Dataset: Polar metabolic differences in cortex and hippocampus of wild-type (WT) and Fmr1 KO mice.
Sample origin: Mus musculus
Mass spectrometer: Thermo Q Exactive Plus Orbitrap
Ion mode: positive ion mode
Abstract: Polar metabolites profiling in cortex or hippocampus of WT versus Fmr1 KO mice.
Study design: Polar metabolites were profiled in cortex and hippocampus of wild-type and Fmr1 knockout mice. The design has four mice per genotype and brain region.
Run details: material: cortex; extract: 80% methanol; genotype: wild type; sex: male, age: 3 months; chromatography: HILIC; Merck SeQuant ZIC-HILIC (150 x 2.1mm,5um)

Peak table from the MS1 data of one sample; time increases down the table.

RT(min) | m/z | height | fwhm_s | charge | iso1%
9.12 | 323.002 | 1.9e5 | 14 | - | -
9.12 | 302.063 | 1.7e5 | 10 | - | -
9.12 | 237.164 | 1.4e5 | 66 | - | -
9.12 | 219.097 | 1.2e5 | 10 | - | -
9.12 | 101.035 | 1.1e5 | 7 | - | -
9.15 | 177.106 | 3.7e5 | 20 | - | -
9.15 | 450.018 | 3.6e5 | 21 | - | -
9.15 | 855.064 | 3.3e5 | 14 | - | -
9.15 | 378.071 | 2.1e5 | 20 | - | -
9.15 | 422.106 | 1.9e5 | 14 | - | -
9.17 | 173.021 | 5.6e5 | 24 | - | -
9.17 | 139.123 | 3.1e5 | 90 | - | -
9.17 | 245.061 | 2.0e5 | 18 | - | -
9.17 | 115.123 | 1.9e5 | 33 | - | -
9.17 | 335.063 | 1.8e5 | 18 | - | -
9.17 | 264.039 | 1.6e5 | 10 | - | -
9.17 | 87.092 | 1.1e5 | 46 | - | -
9.20 | 843.560 | 3.6e5 | 13 | - | -
9.20 | 188.055 | 2.2e5 | 16 | - | -
9.20 | 345.140 | 2.0e5 | 17 | - | -
9.20 | 349.073 | 1.4e5 | 18 | - | -
9.20 | 741.124 | 1.3e5 | 10 | - | -
9.22 | 458.080 | 3.9e5 | 14 | - | -
9.22 | 194.118 | 2.8e5 | 97 | - | -
9.22 | 96.045 | 1.7e5 | 26 | - | -
9.22 | 129.055 | 1.5e5 | 137 | - | -
9.22 | 360.060 | 1.3e5 | 11 | - | -
9.22 | 150.027 | 1.3e5 | 18 | - | -
9.22 | 275.135 | 9.8e4 | 10 | - | -
9.24 | 706.369 | 2.5e5 | 14 | - | -
9.24 | 609.092 | 2.3e5 | 23 | - | -
9.24 | 277.116 | 2.1e5 | 21 | - | -
9.24 | 126.055 | 1.2e5 | 19 | - | -
9.27 | 249.063 | 4.1e5 | 18 | - | -
9.27 | 688.972 | 3.3e5 | 17 | - | -
9.27 | 270.100 | 3.1e5 | 16 | - | -
9.27 | 408.090 | 2.7e5 | 13 | - | -
9.29 | 245.113 | 5.9e5 | 21 | - | -
9.29 | 617.823 | 5.1e5 | 29 | - | -
9.29 | 113.000 | 4.2e5 | 13 | - | -
9.29 | 292.102 | 2.6e5 | 19 | - | -
9.29 | 168.066 | 2.4e5 | 16 | - | -
9.29 | 259.092 | 2.3e5 | 17 | - | -
9.29 | 405.009 | 2.1e5 | 26 | - | -
9.29 | 187.001 | 1.6e5 | 24 | - | -
9.31 | 618.199 | 4.7e5 | 32 | - | -
9.31 | 282.118 | 2.5e5 | 21 | - | -
9.31 | 310.113 | 2.5e5 | 14 | - | -
9.31 | 97.076 | 2.1e5 | 31 | - | -
9.31 | 746.341 | 2.0e5 | 13 | - | -
9.31 | 843.604 | 1.8e5 | 14 | - | -
9.31 | 274.092 | 1.8e5 | 19 | - | -
9.31 | 284.197 | 9.9e4 | 23 | - | -
9.34 | 215.103 | 3.9e5 | 19 | - | -
9.34 | 689.125 | 3.2e5 | 19 | - | -
9.34 | 615.154 | 2.6e5 | 21 | - | -
9.34 | 120.066 | 2.6e5 | 31 | - | -
9.34 | 262.092 | 2.5e5 | 21 | - | -
9.34 | 746.463 | 2.1e5 | 16 | - | -
9.34 | 746.303 | 1.9e5 | 14 | - | -
9.34 | 689.202 | 1.8e5 | 10 | - | -
9.34 | 347.025 | 1.6e5 | 11 | - | -
9.34 | 190.107 | 1.4e5 | 130 | - | -
9.34 | 297.034 | 1.3e5 | 16 | - | -
9.34 | 200.184 | 1.2e5 | 135 | - | -
9.34 | 171.100 | 8.3e4 | 14 | - | -
9.36 | 100.022 | 3.2e5 | 20 | - | -
9.36 | 127.106 | 2.6e5 | 17 | - | -
9.36 | 213.016 | 1.8e5 | 17 | - | -
9.36 | 746.552 | 1.7e5 | 9 | - | -
9.36 | 569.056 | 1.6e5 | 13 | - | -
9.36 | 353.062 | 1.6e5 | 9 | - | -
9.39 | 466.062 | 2.6e5 | 11 | - | -
9.39 | 618.449 | 1.5e5 | 30 | - | -
9.39 | 129.102 | 1.1e5 | 42 | - | -
9.41 | 618.073 | 5.0e5 | 36 | - | -
9.41 | 171.005 | 3.1e5 | 17 | - | -
9.41 | 705.938 | 2.5e5 | 33 | - | -
9.41 | 776.075 | 1.6e5 | 10 | - | -
9.41 | 416.072 | 1.4e5 | 9 | - | -
9.41 | 371.036 | 1.2e5 | 17 | - | -
9.41 | 689.356 | 1.2e5 | 10 | - | -
9.41 | 144.138 | 7.4e4 | 16 | - | -
9.43 | 191.066 | 2.8e5 | 22 | - | -
9.43 | 808.495 | 1.9e5 | 16 | - | -
9.43 | 288.119 | 1.1e5 | 17 | - | -
9.43 | 234.077 | 9.8e4 | 10 | - | -
9.46 | 96.081 | 1.4e5 | 52 | - | -
9.46 | 205.022 | 1.1e5 | 10 | - | -
9.48 | 148.071 | 2.8e5 | 19 | - | -
9.48 | 259.129 | 1.3e5 | 16 | - | -
9.48 | 128.071 | 9.6e4 | 32 | - | -
9.51 | 220.004 | 3.8e5 | 20 | - | -
9.51 | 706.081 | 3.4e5 | 50 | - | -
9.51 | 271.105 | 3.1e5 | 37 | - | -
9.51 | 175.083 | 2.4e5 | 16 | - | -
9.51 | 343.012 | 1.9e5 | 14 | - | -
9.53 | 617.948 | 5.7e5 | 42 | - | -
9.53 | 262.103 | 5.6e5 | 27 | - | -
9.53 | 255.064 | 1.7e5 | 20 | - | -
9.53 | 565.084 | 1.1e5 | 12 | - | -
9.55 | 706.226 | 2.7e5 | 33 | - | -
9.55 | 631.093 | 1.3e5 | 12 | - | -
9.55 | 142.032 | 1.3e5 | 16 | - | -
9.55 | 120.966 | 1.2e5 | 22 | - | -
9.55 | 689.125 | 1.1e5 | 19 | - | -
9.55 | 111.044 | 8.5e4 | 10 | - | -
9.58 | 164.008 | 5.4e5 | 23 | - | -
9.58 | 706.512 | 1.4e5 | 13 | - | -
9.58 | 100.076 | 1.1e5 | 47 | - | -
9.58 | 669.609 | 1.1e5 | 16 | - | -
9.58 | 107.071 | 7.1e4 | 9 | - | -
9.60 | 424.064 | 4.6e5 | 14 | - | -
9.60 | 162.112 | 4.3e5 | 6 | - | -
9.60 | 589.029 | 1.4e5 | 12 | - | -
9.60 | 150.027 | 1.0e5 | 37 | - | -
9.60 | 89.060 | 8.0e4 | 17 | - | -
9.63 | 305.027 | 2.6e5 | 20 | - | -
9.63 | 689.048 | 2.1e5 | 20 | - | -
9.63 | 384.115 | 1.9e5 | 30 | - | -
9.63 | 737.887 | 1.6e5 | 12 | - | -
9.63 | 590.510 | 1.6e5 | 20 | - | -
9.63 | 422.978 | 1.4e5 | 13 | - | -
9.63 | 187.071 | 1.1e5 | 17 | - | -
9.63 | 118.065 | 1.1e5 | 32 | - | -
9.63 | 230.102 | 1.0e5 | 17 | - | -
9.65 | 372.045 | 1.8e5 | 16 | - | -
9.67 | 545.987 | 2.0e5 | 11 | - | -
9.67 | 84.081 | 1.2e5 | 32 | - | -
9.67 | 590.711 | 1.1e5 | 14 | - | -
9.67 | 284.080 | 1.0e5 | 14 | - | -
9.67 | 261.119 | 8.2e4 | 9 | - | -
9.67 | 212.085 | 7.7e4 | 19 | - | -
9.70 | 384.150 | 3.6e5 | 16 | - | -
9.70 | 276.084 | 2.2e5 | 13 | - | -
9.70 | 305.098 | 1.7e5 | 14 | - | -
9.70 | 465.078 | 1.7e5 | 16 | - | -
9.70 | 299.970 | 1.5e5 | 16 | - | -
9.70 | 710.794 | 8.1e4 | 7 | - | -
9.70 | 308.109 | 7.8e4 | 14 | - | -
9.70 | 293.098 | 7.7e4 | 17 | - | -
9.70 | 205.086 | 7.3e4 | 13 | - | -
9.70 | 398.129 | 7.2e4 | 10 | - | -
9.72 | 144.102 | 5.7e5 | 26 | - | -
9.72 | 379.936 | 1.3e5 | 11 | - | -
9.72 | 219.134 | 1.1e5 | 10 | - | -
9.75 | 502.945 | 2.4e5 | 13 | - | -
9.75 | 241.049 | 1.6e5 | 20 | - | -
9.77 | 146.980 | 4.9e5 | 17 | - | -
9.77 | 459.902 | 4.1e5 | 11 | - | -
9.77 | 221.077 | 2.1e5 | 17 | - | -
9.77 | 105.954 | 9.9e4 | 10 | - | -
9.79 | 176.962 | 6.7e5 | 24 | - | -
9.79 | 256.928 | 3.5e5 | 17 | - | -
9.79 | 276.196 | 2.5e5 | 141 | - | -
9.79 | 248.088 | 2.0e5 | 20 | - | -
9.79 | 481.885 | 7.1e4 | 6 | - | -
9.82 | 285.121 | 6.3e5 | 27 | - | -
9.82 | 268.103 | 4.3e5 | 21 | - | -
9.82 | 336.894 | 2.9e5 | 16 | - | -
9.82 | 109.029 | 2.1e5 | 17 | - | -
9.82 | 219.098 | 1.2e5 | 14 | - | -
9.84 | 416.860 | 5.6e5 | 11 | - | -
9.84 | 708.609 | 2.6e5 | 31 | - | -
9.84 | 438.842 | 1.1e5 | 7 | - | -
9.84 | 158.951 | 1.1e5 | 14 | - | -
9.84 | 140.011 | 8.4e4 | 7 | - | -
9.86 | 335.073 | 3.8e5 | 14 | - | -
9.86 | 708.359 | 2.6e5 | 31 | - | -
9.86 | 708.108 | 1.6e5 | 33 | - | -
9.86 | 203.007 | 1.4e5 | 24 | - | -
9.86 | 306.094 | 1.3e5 | 17 | - | -
9.86 | 280.162 | 8.4e4 | 14 | - | -
9.86 | 177.958 | 8.2e4 | 10 | - | -
9.89 | 216.087 | 6.6e5 | 17 | - | -
9.89 | 75.100 | 1.6e5 | 135 | - | -
9.89 | 134.027 | 1.2e5 | 11 | - | -
9.89 | 627.949 | 9.4e4 | 13 | - | -
9.91 | 621.945 | 1.6e5 | 17 | - | -
9.94 | 621.068 | 2.9e5 | 37 | - | -
9.94 | 225.131 | 1.6e5 | 60 | - | -
9.94 | 102.128 | 1.0e5 | 44 | - | -
9.96 | 621.820 | 3.5e5 | 26 | - | -
9.96 | 329.074 | 3.1e5 | 20 | - | -
9.96 | 137.065 | 1.4e5 | 14 | - | -
9.96 | 346.041 | 1.2e5 | 14 | - | -
9.96 | 283.019 | 1.0e5 | 7 | - | -
9.98 | 214.091 | 5.5e5 | 124 | - | -
9.98 | 243.026 | 3.0e5 | 29 | - | -
9.98 | 702.493 | 1.8e5 | 10 | - | -
9.98 | 273.037 | 1.3e5 | 14 | - | -
9.98 | 131.118 | 1.2e5 | 57 | - | -
10.01 | 130.032 | 2.0e5 | 95 | - | -
10.01 | 227.115 | 1.6e5 | 13 | - | -
10.03 | 529.971 | 3.2e5 | 23 | - | -
10.03 | 331.036 | 1.7e5 | 19 | - | -
10.03 | 151.096 | 1.5e5 | 164 | - | -
10.03 | 482.198 | 1.2e5 | 10 | - | -
10.06 | 621.694 | 5.4e5 | 30 | - | -
10.06 | 484.116 | 4.6e5 | 20 | - | -
10.06 | 562.155 | 3.9e5 | 17 | - | -
10.06 | 303.047 | 2.3e5 | 19 | - | -
10.06 | 104.073 | 2.3e5 | 21 | - | -
10.06 | 828.757 | 2.3e5 | 20 | - | -
10.06 | 198.097 | 1.9e5 | 17 | - | -
10.06 | 304.161 | 1.5e5 | 9 | - | -
10.06 | 104.122 | 1.4e5 | 13 | - | -
10.06 | 162.022 | 1.1e5 | 52 | - | -
10.06 | 308.072 | 1.1e5 | 36 | - | -
10.08 | 710.507 | 4.9e5 | 40 | - | -
10.08 | 406.013 | 2.9e5 | 19 | - | -
10.08 | 244.066 | 1.7e5 | 16 | - | -
10.08 | 200.201 | 1.2e5 | 56 | - | -
10.10 | 152.071 | 1.5e5 | 82 | - | -
10.10 | 247.048 | 1.2e5 | 60 | - | -
10.13 | 988.758 | 3.0e5 | 6 | - | -
10.13 | 191.066 | 2.7e5 | 21 | - | -
10.13 | 654.060 | 2.4e5 | 26 | - | -
10.15 | 422.036 | 7.1e5 | 20 | - | -
10.15 | 621.945 | 2.0e5 | 9 | - | -
10.15 | 702.538 | 1.6e5 | 14 | - | -
10.17 | 176.038 | 3.8e5 | 20 | - | -
10.17 | 104.099 | 3.2e5 | 23 | - | -
10.17 | 104.114 | 2.8e5 | 24 | - | -
10.17 | 274.014 | 2.6e5 | 14 | - | -
10.17 | 104.119 | 2.5e5 | 17 | - | -
10.17 | 104.141 | 2.1e5 | 19 | - | -
10.17 | 446.117 | 1.9e5 | 16 | - | -
10.20 | 709.648 | 5.2e5 | 52 | - | -
10.20 | 584.088 | 4.2e5 | 20 | - | -
10.20 | 828.422 | 3.7e5 | 30 | - | -
10.20 | 827.753 | 2.2e5 | 41 | - | -
10.20 | 122.071 | 1.9e5 | 32 | - | -
10.20 | 135.030 | 1.7e5 | 21 | - | -
10.20 | 344.057 | 1.3e5 | 22 | - | -
10.22 | 122.081 | 2.7e5 | 128 | - | -
10.22 | 452.151 | 1.7e5 | 23 | - | -
10.25 | 215.154 | 5.9e5 | 9 | - | -
10.25 | 185.111 | 5.5e5 | 14 | - | -
10.25 | 710.650 | 5.2e5 | 10 | - | -
10.25 | 827.921 | 4.0e5 | 29 | 3 | 137
10.25 | 372.545 | 1.9e5 | 20 | - | -
10.27 | 265.112 | 3.3e5 | 40 | - | -
10.27 | 127.016 | 2.4e5 | 153 | - | -
10.27 | 205.118 | 2.3e5 | 17 | - | -
10.27 | 163.112 | 1.9e5 | 84 | - | -
10.27 | 346.126 | 1.7e5 | 17 | - | -
10.27 | 87.092 | 1.2e5 | 61 | - | -
10.29 | 744.082 | 4.2e5 | 21 | - | -
10.29 | 828.589 | 2.2e5 | 51 | - | -
10.29 | 618.198 | 2.0e5 | 14 | - | -
10.32 | 386.047 | 4.3e5 | 20 | - | -
10.32 | 538.083 | 1.8e5 | 13 | - | -
10.34 | 727.122 | 5.2e5 | 14 | 1 | 29
10.34 | 668.155 | 3.6e5 | 17 | - | -
10.34 | 237.164 | 1.3e5 | 75 | - | -
10.34 | 284.053 | 1.2e5 | 23 | - | -
10.34 | 475.203 | 1.2e5 | 17 | - | -
10.34 | 195.076 | 1.1e5 | 11 | - | -
10.36 | 427.095 | 3.6e5 | 21 | - | -
10.36 | 442.042 | 1.8e5 | 19 | - | -
10.36 | 130.086 | 1.4e5 | 24 | - | -
10.36 | 128.071 | 1.3e5 | 65 | - | -
10.36 | 404.202 | 1.2e5 | 11 | - | -
10.36 | 624.094 | 1.1e5 | 7 | - | -
10.36 | 114.111 | 9.3e4 | 55 | - | -
10.39 | 328.083 | 4.2e5 | 29 | - | -
10.39 | 241.082 | 3.8e5 | 22 | - | -
10.39 | 988.585 | 2.6e5 | 16 | - | -
10.39 | 225.016 | 1.6e5 | 16 | - | -
10.39 | 617.822 | 1.6e5 | 11 | - | -
10.39 | 97.076 | 1.4e5 | 81 | - | -
10.39 | 85.048 | 1.2e5 | 10 | - | -
10.39 | 776.154 | 1.2e5 | 7 | - | -
10.39 | 392.166 | 1.1e5 | 11 | - | -
10.39 | 484.276 | 9.0e4 | 10 | - | -
10.41 | 158.045 | 6.8e5 | 24 | - | -
10.41 | 243.074 | 5.0e5 | 22 | - | -
10.41 | 408.161 | 4.2e5 | 26 | - | -
10.41 | 136.039 | 1.9e5 | 22 | - | -
10.41 | 278.063 | 1.5e5 | 14 | - | -
10.41 | 101.060 | 9.3e4 | 65 | - | -
10.44 | 269.077 | 4.4e5 | 23 | - | -
10.44 | 127.039 | 2.6e5 | 19 | - | -
10.44 | 581.193 | 2.3e5 | 17 | - | -
10.44 | 375.114 | 1.6e5 | 20 | - | -
10.44 | 245.077 | 1.4e5 | 20 | - | -
10.44 | 305.083 | 1.4e5 | 13 | - | -
10.46 | 140.995 | 2.7e5 | 19 | - | -
10.46 | 404.025 | 2.4e5 | 19 | - | -
10.46 | 145.097 | 1.4e5 | 20 | - | -
10.46 | 100.076 | 1.0e5 | 55 | - | -
10.46 | 137.046 | 9.2e4 | 35 | - | -
10.48 | 215.154 | 5.1e5 | 12 | - | -
10.48 | 187.000 | 4.9e5 | 20 | - | -
10.48 | 537.099 | 1.7e5 | 19 | - | -
10.48 | 109.029 | 1.0e5 | 48 | - | -
10.51 | 90.092 | 2.0e5 | 144 | - | -
10.51 | 262.139 | 1.9e5 | 16 | - | -
10.51 | 260.076 | 1.4e5 | 17 | - | -
10.51 | 206.152 | 1.2e5 | 19 | - | -
10.51 | 172.169 | 7.1e4 | 26 | - | -
10.53 | 299.085 | 1.7e5 | 12 | - | -
10.53 | 96.081 | 1.3e5 | 62 | - | -
10.53 | 176.961 | 1.2e5 | 45 | - | -
10.53 | 162.112 | 9.3e4 | 10 | - | -
10.53 | 208.982 | 7.9e4 | 12 | - | -
10.56 | 283.019 | 3.0e5 | 25 | - | -
10.56 | 202.180 | 1.9e5 | 131 | - | -
10.56 | 225.131 | 1.5e5 | 61 | - | -
10.56 | 689.125 | 1.2e5 | 16 | - | -
10.56 | 124.087 | 7.7e4 | 44 | - | -
10.58 | 286.958 | 8.4e4 | 19 | - | -
10.58 | 987.464 | 8.2e4 | 12 | - | -
10.60 | 291.082 | 2.4e5 | 16 | - | -
10.60 | 124.059 | 2.1e5 | 171 | - | -
10.60 | 689.048 | 1.9e5 | 12 | - | -
10.60 | 336.140 | 1.6e5 | 14 | - | -
10.60 | 105.074 | 7.7e4 | 32 | - | -
10.60 | 132.089 | 7.2e4 | 31 | - | -
10.63 | 119.090 | 3.6e5 | 135 | - | -
10.63 | 290.146 | 1.4e5 | 16 | - | -
10.63 | 352.135 | 9.3e4 | 12 | - | -
10.63 | 103.956 | 9.1e4 | 26 | - | -
10.68 | 301.152 | 2.0e5 | 20 | - | -
10.70 | 185.111 | 5.6e5 | 7 | - | -
10.70 | 215.154 | 4.7e5 | 13 | - | -
10.70 | 377.001 | 2.4e5 | 19 | - | -
10.70 | 89.079 | 1.6e5 | 154 | - | -
10.70 | 200.201 | 1.3e5 | 72 | - | -
10.70 | 102.128 | 1.2e5 | 77 | - | -
10.70 | 987.584 | 1.0e5 | 10 | - | -
10.70 | 989.056 | 9.9e4 | 15 | - | -
10.70 | 70.066 | 9.8e4 | 39 | - | -
10.70 | 112.112 | 8.6e4 | 54 | - | -
10.70 | 120.102 | 7.2e4 | 10 | - | -
10.73 | 113.000 | 6.9e4 | 9 | - | -
10.73 | 569.081 | 6.5e4 | 7 | - | -
10.75 | 194.085 | 2.0e5 | 125 | - | -
10.75 | 114.128 | 5.4e4 | 22 | - | -
10.77 | 484.116 | 2.2e5 | 22 | - | -
10.77 | 129.102 | 1.2e5 | 55 | - | -
10.80 | 416.373 | 3.0e5 | 85 | - | -
10.80 | 172.116 | 8.6e4 | 29 | - | -
10.80 | 117.102 | 7.8e4 | 29 | - | -
10.82 | 651.115 | 1.3e5 | 15 | - | -
10.82 | 279.093 | 1.2e5 | 35 | - | -
10.82 | 657.149 | 9.2e4 | 16 | - | -
10.82 | 324.217 | 7.7e4 | 17 | - | -
10.82 | 141.139 | 6.9e4 | 12 | - | -
10.85 | 635.142 | 5.8e5 | 23 | 1 | 26
10.85 | 308.082 | 3.9e5 | 19 | 2 | 34
10.85 | 355.074 | 9.6e4 | 12 | - | -
10.85 | 262.050 | 7.2e4 | 19 | - | -
10.87 | 669.078 | 1.2e5 | 25 | - | -
10.87 | 259.092 | 1.0e5 | 16 | - | -
10.90 | 238.038 | 4.9e5 | 17 | - | -
10.90 | 168.990 | 1.4e5 | 20 | - | -
10.90 | 284.197 | 1.3e5 | 51 | - | -
10.90 | 76.076 | 9.6e4 | 28 | - | -
10.90 | 150.979 | 9.2e4 | 15 | - | -
10.90 | 248.076 | 8.0e4 | 13 | - | -
10.90 | 212.085 | 7.5e4 | 32 | - | -
10.92 | 375.223 | 3.2e5 | 16 | - | -
10.92 | 417.377 | 8.2e4 | 36 | - | -
10.94 | 188.116 | 5.1e5 | 17 | 2 | 13
10.94 | 150.027 | 1.1e5 | 71 | - | -
10.94 | 95.061 | 9.4e4 | 41 | - | -
10.94 | 310.096 | 9.0e4 | 38 | - | -
10.94 | 590.089 | 8.6e4 | 12 | - | -
10.94 | 308.020 | 7.6e4 | 12 | - | -
10.97 | 298.187 | 4.5e5 | 23 | - | -
10.97 | 239.149 | 1.1e5 | 71 | - | -
10.97 | 883.740 | 9.9e4 | 10 | - | -
10.99 | 263.087 | 6.0e5 | 19 | 1 | 13
10.99 | 280.162 | 7.8e4 | 48 | - | -
11.02 | 245.077 | 6.8e5 | 17 | 1 | 10
11.02 | 259.021 | 2.0e5 | 19 | - | -
11.02 | 484.976 | 1.3e5 | 16 | - | -
11.02 | 286.958 | 6.5e4 | 10 | - | -
11.02 | 95.086 | 6.2e4 | 12 | - | -
11.04 | 249.072 | 4.6e5 | 19 | - | -
11.04 | 266.966 | 1.8e5 | 33 | - | -
11.04 | 225.016 | 1.6e5 | 17 | - | -
11.04 | 166.086 | 6.6e4 | 10 | - | -
11.09 | 466.014 | 3.1e5 | 22 | - | -
11.09 | 931.387 | 1.6e5 | 22 | - | -
11.09 | 887.053 | 1.4e5 | 17 | - | -
11.09 | 885.945 | 1.3e5 | 13 | - | -
11.11 | 146.980 | 5.9e5 | 6 | - | -
11.11 | 152.057 | 4.8e5 | 22 | - | -
11.11 | 195.123 | 2.2e5 | 150 | - | -
11.11 | 103.087 | 2.1e5 | 25 | - | -
11.11 | 127.039 | 2.0e5 | 22 | - | -
11.11 | 102.092 | 1.5e5 | 75 | - | -
11.11 | 269.211 | 1.1e5 | 62 | - | -
11.14 | 989.701 | 2.2e5 | 30 | - | -
11.14 | 934.331 | 2.2e5 | 25 | 2 | 98
11.14 | 931.106 | 1.6e5 | 9 | - | -
11.14 | 884.103 | 1.4e5 | 12 | - | -
